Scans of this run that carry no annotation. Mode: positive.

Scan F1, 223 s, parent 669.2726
| Ion m/z | norm. int. |
| :-: | :-: |
| 669.273 | 100 |
| 667.341 | 8 |
| 665.402 | 3 |
| 636.309 | 3 |
| 611.275 | 2 |
| 610.252 | 6 |
| 609.250 | 23 |
| 550.224 | 3 |
| 549.236 | 10 |
| 442.306 | 3 |
| 429.191 | 4 |
| 391.087 | 3 |
| 361.232 | 2 |
| 357.171 | 2 |
| 354.102 | 20 |
| 353.212 | 3 |
| 353.177 | 3 |
| 353.100 | 86 |
| 352.180 | 2 |
| 339.109 | 3 |
| 338.111 | 16 |
| 337.228 | 3 |
| 337.106 | 90 |
| 335.223 | 4 |
| 291.195 | 2 |
| 229.103 | 2 |
| 203.112 | 2 |
| 169.103 | 4 |

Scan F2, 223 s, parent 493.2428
| Ion m/z | norm. int. |
| :-: | :-: |
| 493.245 | 100 |
| 491.295 | 35 |
| 473.261 | 7 |
| 466.854 | 7 |
| 459.340 | 9 |
| 450.991 | 6 |
| 413.053 | 7 |
| 405.691 | 7 |
| 361.030 | 6 |
| 356.230 | 7 |
| 321.046 | 8 |
| 297.114 | 7 |
| 291.187 | 6 |
| 279.156 | 7 |
| 267.165 | 9 |
| 251.204 | 10 |
| 247.162 | 9 |
| 236.107 | 12 |
| 227.178 | 8 |
| 211.126 | 14 |
| 199.040 | 6 |
| 198.154 | 7 |
| 183.141 | 9 |
| 167.069 | 6 |
| 164.084 | 7 |
| 149.058 | 7 |
| 106.026 | 8 |
| 105.030 | 6 |

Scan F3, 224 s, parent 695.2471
| Ion m/z | norm. int. |
| :-: | :-: |
| 693.436 | 12 |
| 693.322 | 14 |
| 692.372 | 19 |
| 675.362 | 14 |
| 641.390 | 11 |
| 607.709 | 14 |
| 514.545 | 11 |
| 437.026 | 12 |
| 385.744 | 11 |
| 369.109 | 20 |
| 368.193 | 12 |
| 367.213 | 16 |
| 367.118 | 26 |
| 366.136 | 38 |
| 365.193 | 12 |
| 365.140 | 100 |
| 361.203 | 13 |
| 354.110 | 14 |
| 353.100 | 50 |
| 349.199 | 14 |
| 338.127 | 11 |
| 335.221 | 22 |
| 314.023 | 11 |
| 259.205 | 12 |
| 233.083 | 15 |
| 209.082 | 11 |
| 171.125 | 13 |
| 163.031 | 12 |

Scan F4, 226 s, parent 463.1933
| Ion m/z | norm. int. |
| :-: | :-: |
| 463.194 | 100 |
| 461.283 | 11 |
| 461.203 | 3 |
| 460.275 | 4 |
| 438.996 | 3 |
| 417.147 | 3 |
| 376.257 | 2 |
| 364.716 | 2 |
| 359.155 | 2 |
| 350.210 | 2 |
| 348.106 | 2 |
| 347.110 | 4 |
| 343.161 | 3 |
| 338.090 | 3 |
| 313.118 | 2 |
| 307.131 | 2 |
| 277.096 | 2 |
| 271.123 | 2 |
| 269.051 | 3 |
| 242.075 | 2 |
| 229.145 | 2 |
| 229.089 | 2 |
| 202.076 | 2 |
| 188.105 | 2 |
| 183.097 | 2 |
| 175.146 | 3 |
| 171.119 | 3 |
| 163.069 | 2 |

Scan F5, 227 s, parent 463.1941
| Ion m/z | norm. int. |
| :-: | :-: |
| 463.194 | 100 |
| 461.291 | 11 |
| 461.250 | 9 |
| 460.334 | 6 |
| 460.257 | 2 |
| 446.310 | 2 |
| 431.198 | 3 |
| 430.300 | 2 |
| 383.262 | 3 |
| 363.239 | 3 |
| 347.105 | 6 |
| 344.239 | 3 |
| 337.213 | 3 |
| 323.137 | 2 |
| 315.272 | 2 |
| 301.203 | 3 |
| 287.208 | 3 |
| 283.268 | 2 |
| 280.266 | 5 |
| 263.256 | 2 |
| 249.118 | 3 |
| 233.080 | 2 |
| 215.112 | 2 |
| 211.061 | 2 |
| 183.146 | 3 |
| 163.147 | 4 |
| 127.051 | 3 |
| 109.098 | 3 |

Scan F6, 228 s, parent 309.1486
| Ion m/z | norm. int. |
| :-: | :-: |
| 309.152 | 100 |
| 307.188 | 15 |
| 282.182 | 8 |
| 278.128 | 8 |
| 277.122 | 14 |
| 275.199 | 15 |
| 267.098 | 12 |
| 259.078 | 7 |
| 255.097 | 7 |
| 236.080 | 12 |
| 235.070 | 15 |
| 229.100 | 6 |
| 213.117 | 7 |
| 211.079 | 9 |
| 193.076 | 6 |
| 185.135 | 7 |
| 185.094 | 8 |
| 185.062 | 6 |
| 175.103 | 7 |
| 163.072 | 12 |
| 162.062 | 18 |
| 161.057 | 23 |
| 151.071 | 6 |
| 149.057 | 10 |
| 137.056 | 20 |
| 135.080 | 7 |
| 131.083 | 10 |
| 107.046 | 15 |

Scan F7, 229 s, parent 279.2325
| Ion m/z | norm. int. |
| :-: | :-: |
| 279.230 | 100 |
| 277.179 | 29 |
| 269.134 | 20 |
| 262.246 | 17 |
| 260.240 | 16 |
| 259.143 | 19 |
| 248.161 | 20 |
| 244.213 | 15 |
| 233.171 | 20 |
| 219.168 | 18 |
| 209.100 | 21 |
| 193.098 | 19 |
| 188.107 | 18 |
| 167.088 | 22 |
| 166.124 | 19 |
| 163.068 | 16 |
| 151.147 | 15 |
| 149.131 | 16 |
| 149.096 | 17 |
| 135.111 | 19 |
| 127.111 | 16 |
| 127.091 | 24 |
| 123.112 | 22 |
| 120.086 | 24 |
| 109.102 | 16 |
| 86.096 | 20 |
| 86.056 | 20 |
| 81.063 | 19 |

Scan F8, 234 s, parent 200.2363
| Ion m/z | norm. int. |
| :-: | :-: |
| 200.238 | 100 |
| 188.971 | 6 |
| 186.069 | 6 |
| 177.955 | 5 |
| 176.015 | 8 |
| 160.085 | 7 |
| 137.130 | 8 |
| 137.094 | 9 |
| 113.957 | 8 |
| 88.964 | 6 |

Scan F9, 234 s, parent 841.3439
| Ion m/z | norm. int. |
| :-: | :-: |
| 841.348 | 100 |
| 839.315 | 2 |
| 783.332 | 4 |
| 781.329 | 12 |
| 723.308 | 3 |
| 722.305 | 3 |
| 721.304 | 9 |
| 693.223 | 2 |
| 677.305 | 2 |
| 661.288 | 6 |
| 541.261 | 3 |
| 535.375 | 2 |
| 529.607 | 2 |
| 529.278 | 3 |
| 464.279 | 2 |
| 436.214 | 2 |
| 421.196 | 2 |
| 413.142 | 2 |
| 409.202 | 2 |
| 383.216 | 3 |
| 340.150 | 4 |
| 337.109 | 3 |
| 280.166 | 2 |
| 273.234 | 2 |
| 261.117 | 2 |
| 249.161 | 2 |
| 224.119 | 2 |
| 119.083 | 2 |

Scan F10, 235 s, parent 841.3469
| Ion m/z | norm. int. |
| :-: | :-: |
| 841.345 | 100 |
| 839.408 | 2 |
| 837.389 | 2 |
| 784.329 | 3 |
| 783.330 | 3 |
| 782.319 | 9 |
| 781.325 | 16 |
| 778.743 | 2 |
| 722.303 | 2 |
| 721.308 | 6 |
| 688.593 | 1 |
| 686.448 | 1 |
| 673.398 | 1 |
| 601.262 | 2 |
| 552.754 | 2 |
| 498.300 | 1 |
| 486.090 | 1 |
| 463.120 | 2 |
| 395.088 | 1 |
| 392.229 | 2 |
| 368.229 | 1 |
| 339.195 | 2 |
| 339.135 | 1 |
| 305.176 | 2 |
| 279.177 | 1 |
| 249.185 | 1 |
| 184.104 | 1 |
| 167.085 | 2 |

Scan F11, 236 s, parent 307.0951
| Ion m/z | norm. int. |
| :-: | :-: |
| 307.094 | 100 |
| 305.168 | 8 |
| 305.126 | 3 |
| 301.093 | 5 |
| 299.208 | 5 |
| 287.201 | 3 |
| 283.022 | 5 |
| 274.160 | 4 |
| 264.075 | 4 |
| 263.079 | 7 |
| 262.116 | 4 |
| 245.072 | 13 |
| 235.091 | 4 |
| 230.116 | 9 |
| 228.098 | 3 |
| 222.119 | 4 |
| 214.108 | 5 |
| 201.005 | 3 |
| 190.048 | 3 |
| 189.050 | 8 |
| 167.022 | 3 |
| 163.112 | 3 |
| 152.020 | 3 |
| 151.110 | 4 |
| 137.056 | 20 |
| 125.093 | 3 |
| 105.028 | 3 |
| 97.094 | 13 |

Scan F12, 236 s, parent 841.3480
| Ion m/z | norm. int. |
| :-: | :-: |
| 841.345 | 100 |
| 837.205 | 1 |
| 783.310 | 2 |
| 782.325 | 6 |
| 781.324 | 19 |
| 721.309 | 6 |
| 695.975 | 2 |
| 685.448 | 3 |
| 677.715 | 1 |
| 661.290 | 3 |
| 619.267 | 1 |
| 601.260 | 2 |
| 597.841 | 2 |
| 566.255 | 1 |
| 527.318 | 1 |
| 527.261 | 1 |
| 503.285 | 1 |
| 487.305 | 1 |
| 465.294 | 2 |
| 400.223 | 2 |
| 339.194 | 2 |
| 319.150 | 1 |
| 233.133 | 1 |
| 221.131 | 2 |
| 205.084 | 1 |
| 185.127 | 1 |
| 181.115 | 1 |
| 144.077 | 1 |

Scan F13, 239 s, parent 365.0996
| Ion m/z | norm. int. |
| :-: | :-: |
| 365.101 | 100 |
| 363.256 | 3 |
| 363.185 | 6 |
| 312.661 | 3 |
| 311.123 | 3 |
| 300.371 | 3 |
| 255.061 | 3 |
| 251.097 | 3 |
| 243.091 | 3 |
| 238.055 | 3 |
| 237.047 | 7 |
| 233.080 | 3 |
| 223.171 | 3 |
| 211.099 | 5 |
| 209.193 | 3 |
| 199.080 | 3 |
| 199.022 | 3 |
| 180.982 | 16 |
| 173.133 | 2 |
| 169.057 | 5 |
| 167.140 | 6 |
| 159.069 | 9 |
| 152.992 | 3 |
| 150.052 | 4 |
| 149.132 | 5 |
| 147.077 | 2 |
| 127.072 | 3 |
| 111.077 | 3 |

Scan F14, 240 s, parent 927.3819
| Ion m/z | norm. int. |
| :-: | :-: |
| 927.382 | 100 |
| 925.406 | 2 |
| 869.392 | 3 |
| 868.367 | 5 |
| 867.368 | 15 |
| 851.254 | 2 |
| 808.358 | 3 |
| 807.348 | 7 |
| 775.377 | 2 |
| 748.318 | 3 |
| 747.329 | 5 |
| 734.667 | 2 |
| 728.657 | 3 |
| 687.301 | 2 |
| 586.141 | 2 |
| 563.615 | 2 |
| 511.346 | 2 |
| 510.223 | 3 |
| 509.224 | 2 |
| 507.822 | 2 |
| 485.249 | 3 |
| 451.253 | 2 |
| 437.195 | 3 |
| 365.210 | 4 |
| 305.193 | 3 |
| 252.157 | 2 |
| 192.965 | 2 |
| 95.045 | 2 |

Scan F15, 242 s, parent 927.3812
| Ion m/z | norm. int. |
| :-: | :-: |
| 927.385 | 100 |
| 920.206 | 2 |
| 868.362 | 6 |
| 867.360 | 8 |
| 857.467 | 2 |
| 809.662 | 3 |
| 808.351 | 5 |
| 807.338 | 8 |
| 748.344 | 2 |
| 747.327 | 3 |
| 693.419 | 2 |
| 663.412 | 2 |
| 627.358 | 2 |
| 613.294 | 2 |
| 613.259 | 2 |
| 612.777 | 2 |
| 611.282 | 3 |
| 611.244 | 2 |
| 584.842 | 2 |
| 507.229 | 2 |
| 438.252 | 2 |
| 385.185 | 2 |
| 372.296 | 2 |
| 365.213 | 3 |
| 352.179 | 2 |
| 335.221 | 2 |
| 225.107 | 2 |
| 195.133 | 2 |

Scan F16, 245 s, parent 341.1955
| Ion m/z | norm. int. |
| :-: | :-: |
| 341.194 | 100 |
| 339.247 | 11 |
| 339.112 | 13 |
| 331.693 | 7 |
| 325.202 | 5 |
| 321.194 | 6 |
| 303.235 | 4 |
| 290.086 | 4 |
| 285.130 | 5 |
| 283.032 | 5 |
| 281.161 | 4 |
| 277.093 | 4 |
| 275.185 | 6 |
| 269.141 | 8 |
| 267.160 | 4 |
| 243.058 | 4 |
| 241.157 | 4 |
| 211.048 | 4 |
| 185.127 | 6 |
| 171.111 | 4 |
| 163.073 | 50 |
| 154.083 | 4 |
| 139.108 | 5 |
| 128.103 | 4 |
| 125.129 | 9 |
| 105.031 | 16 |
| 105.012 | 5 |
| 79.048 | 4 |

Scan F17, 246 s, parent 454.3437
| Ion m/z | norm. int. |
| :-: | :-: |
| 454.341 | 100 |
| 452.302 | 2 |
| 444.451 | 2 |
| 444.286 | 2 |
| 419.263 | 2 |
| 409.337 | 2 |
| 408.331 | 4 |
| 391.306 | 3 |
| 382.328 | 4 |
| 360.213 | 2 |
| 348.654 | 2 |
| 283.129 | 2 |
| 271.110 | 2 |
| 265.100 | 2 |
| 251.165 | 2 |
| 239.153 | 2 |
| 223.111 | 2 |
| 204.148 | 2 |
| 193.162 | 2 |
| 193.117 | 2 |
| 166.994 | 2 |
| 166.057 | 4 |
| 156.079 | 2 |
| 148.087 | 2 |
| 139.112 | 2 |
| 125.094 | 3 |
| 107.040 | 2 |
| 95.042 | 2 |

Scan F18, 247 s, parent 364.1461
| Ion m/z | norm. int. |
| :-: | :-: |
| 362.322 | 100 |
| 347.220 | 17 |
| 341.131 | 92 |
| 327.285 | 18 |
| 318.255 | 16 |
| 317.268 | 81 |
| 315.223 | 18 |
| 257.196 | 15 |
| 250.083 | 15 |
| 245.036 | 15 |
| 241.108 | 17 |
| 237.136 | 15 |
| 228.146 | 15 |
| 219.168 | 18 |
| 215.056 | 18 |
| 211.929 | 15 |
| 207.134 | 18 |
| 207.094 | 17 |
| 190.948 | 14 |
| 184.021 | 15 |
| 183.132 | 15 |
| 163.079 | 19 |
| 155.100 | 15 |
| 151.099 | 15 |
| 149.129 | 16 |
| 143.106 | 15 |
| 136.919 | 15 |
| 122.101 | 21 |

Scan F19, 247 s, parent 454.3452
| Ion m/z | norm. int. |
| :-: | :-: |
| 454.345 | 100 |
| 436.328 | 11 |
| 433.127 | 6 |
| 431.142 | 11 |
| 420.363 | 7 |
| 408.341 | 11 |
| 395.245 | 6 |
| 386.246 | 7 |
| 383.165 | 6 |
| 365.307 | 6 |
| 361.256 | 6 |
| 359.291 | 7 |
| 355.169 | 9 |
| 339.212 | 6 |
| 319.204 | 6 |
| 299.200 | 7 |
| 298.081 | 6 |
| 253.256 | 7 |
| 246.983 | 7 |
| 228.032 | 5 |
| 197.018 | 6 |
| 187.144 | 12 |
| 183.083 | 7 |
| 179.138 | 8 |
| 164.985 | 7 |
| 135.114 | 6 |
| 125.096 | 12 |
| 110.068 | 9 |

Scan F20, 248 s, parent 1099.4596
| Ion m/z | norm. int. |
| :-: | :-: |
| 1099.454 | 100 |
| 1095.590 | 2 |
| 1095.498 | 2 |
| 1070.562 | 2 |
| 1040.439 | 8 |
| 1039.426 | 10 |
| 991.775 | 2 |
| 979.421 | 4 |
| 969.777 | 2 |
| 860.408 | 2 |
| 859.369 | 4 |
| 845.835 | 2 |
| 799.357 | 3 |
| 787.087 | 2 |
| 745.751 | 2 |
| 741.340 | 2 |
| 679.304 | 3 |
| 647.314 | 2 |
| 625.309 | 2 |
| 523.308 | 3 |
| 478.264 | 2 |
| 416.254 | 2 |
| 386.801 | 2 |
| 328.691 | 2 |
| 311.130 | 3 |
| 299.094 | 2 |
| 244.138 | 3 |
| 180.099 | 2 |

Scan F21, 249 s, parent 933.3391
| Ion m/z | norm. int. |
| :-: | :-: |
| 933.337 | 2 |
| 669.332 | 2 |
| 638.237 | 3 |
| 637.235 | 10 |
| 621.224 | 10 |
| 620.226 | 33 |
| 619.224 | 100 |
| 469.049 | 7 |
| 451.039 | 3 |

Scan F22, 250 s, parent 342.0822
| Ion m/z | norm. int. |
| :-: | :-: |
| 342.084 | 17 |
| 340.112 | 10 |
| 287.037 | 2 |
| 286.034 | 2 |
| 285.028 | 10 |
| 284.029 | 14 |
| 283.027 | 93 |
| 281.033 | 6 |
| 269.014 | 2 |
| 268.021 | 2 |
| 267.017 | 7 |
| 265.015 | 13 |
| 257.010 | 4 |
| 238.999 | 22 |
| 220.988 | 6 |
| 212.983 | 8 |
| 196.953 | 3 |
| 195.010 | 3 |
| 182.978 | 3 |
| 163.072 | 9 |
| 150.061 | 14 |
| 149.057 | 100 |
| 106.033 | 10 |
| 105.029 | 96 |

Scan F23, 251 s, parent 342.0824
| Ion m/z | norm. int. |
| :-: | :-: |
| 342.082 | 14 |
| 340.109 | 9 |
| 285.024 | 6 |
| 284.026 | 8 |
| 283.027 | 75 |
| 281.035 | 4 |
| 267.013 | 4 |
| 266.018 | 5 |
| 265.012 | 8 |
| 257.010 | 2 |
| 240.003 | 3 |
| 238.998 | 9 |
| 220.988 | 2 |
| 212.979 | 3 |
| 200.983 | 3 |
| 194.976 | 3 |
| 182.972 | 3 |
| 163.073 | 19 |
| 150.059 | 3 |
| 149.057 | 100 |
| 106.031 | 5 |
| 105.029 | 79 |

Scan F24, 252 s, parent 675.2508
| Ion m/z | norm. int. |
| :-: | :-: |
| 675.252 | 77 |
| 673.373 | 4 |
| 571.265 | 6 |
| 554.382 | 3 |
| 554.243 | 12 |
| 553.244 | 28 |
| 553.182 | 4 |
| 515.196 | 3 |
| 494.095 | 3 |
| 493.081 | 6 |
| 475.072 | 8 |
| 443.248 | 3 |
| 396.757 | 3 |
| 389.236 | 3 |
| 367.154 | 4 |
| 366.145 | 11 |
| 365.136 | 100 |
| 363.196 | 3 |
| 363.116 | 3 |
| 361.194 | 4 |
| 359.223 | 6 |
| 353.200 | 3 |
| 338.104 | 11 |
| 337.106 | 80 |
| 307.225 | 3 |
| 275.153 | 5 |
| 239.128 | 4 |
| 149.056 | 4 |

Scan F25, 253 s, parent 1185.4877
| Ion m/z | norm. int. |
| :-: | :-: |
| 1185.489 | 100 |
| 1127.509 | 2 |
| 1127.471 | 2 |
| 1126.470 | 4 |
| 1125.469 | 10 |
| 1088.455 | 1 |
| 1066.456 | 1 |
| 1065.435 | 2 |
| 1005.845 | 1 |
| 1005.436 | 2 |
| 945.410 | 1 |
| 886.386 | 1 |
| 875.069 | 2 |
| 826.350 | 2 |
| 803.084 | 1 |
| 767.776 | 2 |
| 765.377 | 2 |
| 705.315 | 2 |
| 658.878 | 2 |
| 443.255 | 1 |
| 407.009 | 2 |
| 388.310 | 1 |
| 373.924 | 1 |
| 305.118 | 1 |
| 226.166 | 1 |
| 187.101 | 1 |
| 141.088 | 1 |
| 99.032 | 1 |

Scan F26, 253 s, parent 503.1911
| Ion m/z | norm. int. |
| :-: | :-: |
| 501.319 | 7 |
| 501.276 | 5 |
| 487.310 | 2 |
| 483.208 | 2 |
| 469.338 | 3 |
| 459.293 | 2 |
| 457.332 | 2 |
| 454.347 | 2 |
| 359.213 | 2 |
| 338.141 | 3 |
| 337.128 | 12 |
| 333.196 | 2 |
| 311.184 | 2 |
| 294.105 | 3 |
| 293.102 | 16 |
| 193.084 | 27 |
| 151.065 | 3 |
| 150.059 | 6 |
| 149.057 | 100 |
| 132.101 | 2 |
| 105.029 | 3 |

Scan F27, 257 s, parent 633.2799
| Ion m/z | norm. int. |
| :-: | :-: |
| 633.284 | 100 |
| 631.415 | 5 |
| 631.379 | 5 |
| 631.348 | 4 |
| 631.261 | 4 |
| 629.253 | 4 |
| 578.373 | 3 |
| 487.216 | 3 |
| 476.192 | 3 |
| 464.749 | 4 |
| 444.343 | 4 |
| 396.280 | 3 |
| 391.252 | 4 |
| 386.659 | 4 |
| 369.198 | 3 |
| 365.145 | 4 |
| 363.209 | 3 |
| 347.184 | 3 |
| 337.107 | 11 |
| 336.163 | 3 |
| 326.135 | 3 |
| 320.142 | 4 |
| 305.134 | 4 |
| 292.248 | 3 |
| 280.242 | 4 |
| 217.120 | 4 |
| 166.088 | 3 |
| 131.067 | 3 |

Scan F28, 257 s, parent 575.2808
| Ion m/z | norm. int. |
| :-: | :-: |
| 575.285 | 33 |
| 573.388 | 18 |
| 573.334 | 10 |
| 559.294 | 11 |
| 457.206 | 16 |
| 382.185 | 13 |
| 366.152 | 14 |
| 365.137 | 31 |
| 361.199 | 16 |
| 361.157 | 11 |
| 353.195 | 12 |
| 338.109 | 38 |
| 337.243 | 22 |
| 337.103 | 100 |
| 332.195 | 10 |
| 316.097 | 14 |
| 295.136 | 11 |
| 294.123 | 12 |
| 293.148 | 12 |
| 275.126 | 10 |
| 274.122 | 10 |
| 267.139 | 9 |
| 262.109 | 12 |
| 261.109 | 86 |
| 187.111 | 15 |
| 177.123 | 10 |
| 133.084 | 16 |
| 99.039 | 10 |

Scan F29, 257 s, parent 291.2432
| Ion m/z | norm. int. |
| :-: | :-: |
| 291.243 | 100 |
| 274.217 | 2 |
| 249.238 | 3 |
| 248.235 | 12 |
| 232.215 | 9 |
| 231.209 | 26 |
| 209.168 | 3 |
| 205.191 | 3 |
| 175.146 | 10 |
| 163.147 | 5 |
| 161.129 | 4 |
| 155.119 | 5 |
| 149.130 | 14 |
| 142.104 | 4 |
| 141.100 | 36 |
| 137.129 | 5 |
| 135.114 | 8 |
| 133.097 | 3 |
| 123.106 | 3 |
| 121.098 | 8 |
| 112.109 | 2 |
| 109.098 | 7 |
| 107.083 | 3 |
| 98.092 | 4 |
| 97.097 | 2 |
| 95.080 | 7 |
| 87.049 | 13 |
| 81.064 | 8 |

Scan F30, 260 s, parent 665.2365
| Ion m/z | norm. int. |
| :-: | :-: |
| 663.436 | 4 |
| 663.326 | 4 |
| 603.423 | 3 |
| 357.146 | 4 |
| 353.127 | 3 |
| 352.123 | 22 |
| 351.120 | 100 |
| 339.115 | 3 |
| 338.108 | 19 |
| 337.231 | 8 |
| 337.105 | 71 |
| 337.066 | 3 |

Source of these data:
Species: Homo sapiens
MS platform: maXis
Material: skin
Clinical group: healthy
Dataset: DrugMetabolism
